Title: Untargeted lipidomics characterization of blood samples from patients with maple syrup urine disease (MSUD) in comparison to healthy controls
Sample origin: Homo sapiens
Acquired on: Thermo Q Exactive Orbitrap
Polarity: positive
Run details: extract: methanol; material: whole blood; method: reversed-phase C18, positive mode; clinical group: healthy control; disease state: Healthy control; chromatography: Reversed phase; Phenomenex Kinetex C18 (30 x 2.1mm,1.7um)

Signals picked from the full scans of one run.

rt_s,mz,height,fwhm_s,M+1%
50,1231.3483,4.5e4,13,98
50,570.2830,3.4e4,8,-
50,298.1876,2.0e4,25,-
50,716.1570,2.0e4,14,-
50,1249.3578,1.8e4,13,82
50,627.1689,1.3e4,8,-
51,546.2833,1.7e5,9,30
51,304.3001,7.3e4,9,25
51,638.3303,3.5e4,9,-
51,423.1569,2.7e4,5,-
51,468.2734,2.2e4,10,-
51,251.1279,1.9e4,12,-
51,522.2390,1.9e4,7,-
51,295.1522,1.1e4,18,-
51,353.2684,1.1e4,13,-
53,522.2833,6.3e4,5,-
53,621.3037,5.0e4,5,-
53,603.2939,4.4e4,5,-
53,482.3849,1.7e4,10,-
53,465.3587,1.4e4,16,-
54,230.2482,1.1e5,8,19
54,227.2233,7.7e4,61,13
54,422.3269,6.2e4,7,-
54,488.3144,1.5e4,5,-
55,666.3989,2.9e4,5,-
55,682.3564,2.5e4,5,-
55,784.3824,2.4e4,5,-
57,696.3727,9.5e4,5,30
57,327.2530,3.0e4,8,-
57,544.3041,2.9e4,9,-
57,377.2690,2.0e4,12,-
57,686.2049,1.6e4,30,-
58,596.3565,5.9e4,5,-
58,347.2586,1.7e4,5,-
58,197.1539,1.4e4,20,-
59,264.2689,2.0e5,7,22
59,506.2651,1.2e5,5,-
59,542.3252,1.1e5,5,-
59,402.2385,8.2e4,5,-
59,490.2907,6.5e4,5,-
